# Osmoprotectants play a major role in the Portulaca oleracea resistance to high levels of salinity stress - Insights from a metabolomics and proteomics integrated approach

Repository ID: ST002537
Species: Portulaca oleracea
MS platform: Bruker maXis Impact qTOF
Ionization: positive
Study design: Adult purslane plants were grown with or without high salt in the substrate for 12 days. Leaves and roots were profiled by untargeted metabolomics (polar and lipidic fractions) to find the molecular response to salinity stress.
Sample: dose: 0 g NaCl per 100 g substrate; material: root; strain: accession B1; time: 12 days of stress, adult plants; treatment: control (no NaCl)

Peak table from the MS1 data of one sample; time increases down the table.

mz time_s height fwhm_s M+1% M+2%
160.0 772 2.0e3 87 - -
78.0 773 1.4e3 5 - -
105.0 774 1.8e3 22 - -
254.2 775 2.3e3 4 - -
107.0 775 1.3e3 2 - -
119.1 776 1.1e3 2 - -
218.0 776 1.3e3 2 - -
225.1 780 1.9e3 6 - -
102.1 781 1.7e3 6 - -
105.0 782 2.2e3 32 - -
103.1 785 1.6e3 5 - -
160.0 786 1.7e3 14 - -
132.0 788 1.4e3 5 - -
225.1 788 1.8e3 10 - -
111.0 791 1.7e3 4 - -
116.0 792 1.5e3 2 - -
226.2 793 1.5e3 3 - -
158.2 793 1.6e3 4 - -
264.0 794 1.5e3 4 - -
394.1 794 2.0e3 4 - -
132.0 794 1.2e3 2 - -
436.1 795 1.2e3 3 - -
482.1 795 1.7e3 3 - -
345.1 795 2.3e3 4 - -
96.5 796 2.3e3 36 - -
287.1 797 1.5e3 3 - -
107.0 798 1.8e3 2 - -
102.1 798 1.6e3 5 - -
149.0 799 1.4e3 4 - -
144.0 799 1.1e3 4 - -
100.1 799 1.9e3 4 - -
160.0 803 1.5e3 8 - -
119.1 805 1.5e3 3 - -
203.0 805 1.4e3 4 - -
149.0 806 1.5e3 10 - -
132.0 807 1.3e3 2 - -
158.2 808 1.6e3 13 - -
116.0 808 1.8e3 16 - -
179.1 809 1.8e3 2 - -
119.1 811 1.3e3 3 - -
256.9 811 1.3e3 4 - -
158.2 812 1.8e3 6 - -
259.9 813 1.3e3 2 - -
233.9 813 1.2e3 4 - -
186.0 813 1.5e3 2 - -
160.0 813 1.4e3 3 - -
243.9 814 1.9e3 13 - -
149.0 814 1.1e3 4 - -
304.3 815 2.4e3 6 - -
225.1 815 1.5e3 8 - -
538.0 816 1.7e3 4 - -
264.0 817 2.0e3 4 - -
282.0 817 1.6e3 4 - -
144.0 817 1.5e3 9 - -
86.5 820 1.6e3 5 - -
233.9 822 1.4e3 6 - -
96.5 823 2.2e3 20 - -
160.0 823 1.7e3 3 - -
79.0 824 1.2e3 3 - -
186.0 825 1.3e3 4 - -
162.0 825 1.6e3 2 - -
256.3 826 1.6e3 9 - -
114.0 826 1.4e3 6 - -
225.1 826 1.2e3 3 - -
241.9 826 1.3e3 2 - -
149.0 827 1.4e3 5 - -
162.0 830 1.3e3 3 - -
79.0 831 1.2e3 3 - -
225.1 832 1.4e3 5 - -
209.2 833 1.5e3 3 - -
245.9 836 1.4e3 3 - -
86.5 838 1.5e3 13 - -
141.1 840 1.3e3 2 - -
195.1 841 2.3e3 5 - -
245.9 842 1.9e3 7 - -
225.1 842 1.4e3 3 - -
133.9 843 1.2e3 3 - -
453.2 843 2.1e3 25 - -
215.9 843 1.4e3 3 - -
144.0 844 2.4e3 32 - -
263.9 844 1.4e3 16 - -
86.5 845 1.8e3 6 - -
149.0 845 1.5e3 8 - -
284.9 845 1.9e3 10 - -
112.0 845 1.2e3 5 - -
258.9 846 1.5e3 3 - -
233.9 846 2.2e3 24 - -
256.9 847 2.3e3 26 - -
79.0 847 1.7e3 13 - -
124.1 847 1.4e3 6 - -
139.0 848 1.3e3 3 - -
162.0 848 2.3e3 20 - -
433.1 850 1.4e3 2 - -
112.0 850 1.2e3 5 - -
436.1 851 1.9e3 6 - -
801.1 852 1.6e3 4 - -
326.0 852 2.2e3 7 - -
241.1 852 1.9e3 5 - -
667.3 852 1.5e3 3 - -
463.1 853 1.9e3 7 - -
113.1 853 1.8e3 5 - -
149.0 853 1.4e3 4 - -
721.2 853 2.2e3 5 - -
340.2 853 1.8e3 3 - -
607.1 853 1.4e3 3 - -
361.1 854 2.3e3 6 - -
458.1 854 1.5e3 4 - -
742.2 854 2.0e3 4 - -
349.0 854 2.0e3 5 - -
331.0 854 1.7e3 6 - -
378.1 854 1.6e3 4 - -
481.1 854 2.2e3 7 - -
540.0 854 2.1e3 10 - -
397.1 854 1.7e3 5 - -
225.1 854 1.7e3 10 - -
561.0 854 1.6e3 2 - -
355.3 854 1.4e3 3 - -
480.1 855 1.8e3 6 - -
86.5 857 1.6e3 12 - -
97.5 858 1.6e3 2 - -
399.4 858 1.6e3 4 - -
88.5 860 1.3e3 2 - -
225.1 860 1.3e3 4 - -
200.2 861 2.3e3 5 - -
149.0 861 1.6e3 3 - -
282.3 862 1.4e3 4 - -
117.5 862 1.3e3 3 - -
149.0 862 2.2e3 13 - -
280.3 862 2.0e3 8 - -
100.0 864 2.1e3 15 - -
95.5 864 1.2e3 4 - -
101.1 866 1.4e3 2 - -
235.9 866 1.3e3 4 - -
258.9 867 1.5e3 4 - -
101.5 867 1.4e3 3 - -
453.2 868 1.8e3 16 - -
112.0 869 1.8e3 33 - -
133.9 869 1.7e3 13 - -
273.1 870 1.6e3 4 - -
556.4 870 1.4e3 5 - -
443.2 871 2.1e3 3 - -
225.1 872 1.2e3 5 - -
479.2 872 2.2e3 28 - -
286.9 872 1.4e3 4 - -
99.0 872 2.0e3 32 - -
452.2 873 1.1e3 4 - -
258.9 873 1.5e3 6 - -
79.0 874 2.2e3 24 - -
149.0 875 1.9e3 3 - -
110.5 876 1.7e3 7 - -
98.5 876 1.8e3 4 - -
235.9 876 1.4e3 4 - -
146.0 876 1.5e3 2 - -
139.0 877 1.6e3 13 - -
162.0 877 2.4e3 49 - -
117.5 877 1.1e3 2 - -
97.5 877 1.7e3 7 - -
149.0 878 2.2e3 1 - -
296.3 878 2.1e3 13 - -
134.0 878 1.6e3 13 - -
86.5 879 1.4e3 3 - -
215.9 880 2.3e3 27 - -
185.0 880 2.0e3 34 - -
100.0 880 1.8e3 10 - -
368.4 881 1.6e3 4 - -
79.0 881 1.7e3 15 - -
117.0 881 2.2e3 42 - -
109.0 881 1.6e3 7 - -
235.9 881 1.2e3 3 - -
124.1 882 2.2e3 27 - -
146.0 882 1.4e3 4 - -
286.9 882 1.4e3 3 - -
262.9 882 1.1e3 3 - -
235.2 883 1.9e3 4 - -
226.2 885 1.3e3 3 - -
316.3 886 2.4e3 5 - -
98.5 886 1.5e3 3 - -
457.3 887 2.0e3 4 - -
183.0 887 1.7e3 37 - -
100.1 887 1.4e3 2 - -
312.4 888 1.8e3 18 - -
323.1 888 1.5e3 9 - -
139.0 888 1.3e3 5 - -
134.0 889 1.7e3 7 - -
395.2 889 2.2e3 5 - -
708.5 889 1.3e3 3 - -
281.2 890 1.6e3 4 - -
522.6 890 1.3e3 3 - -
286.9 890 1.7e3 5 - -
201.0 892 2.3e3 42 - -
321.3 893 1.4e3 3 - -
399.3 893 1.2e3 2 - -
313.2 894 2.4e3 5 - -
309.1 894 1.2e3 3 - -
291.3 894 1.8e3 3 - -
134.0 895 1.2e3 3 - -
141.1 898 1.6e3 25 - -
121.1 899 1.5e3 10 - -
79.0 899 1.2e3 1 - -
85.1 900 2.1e3 7 - -
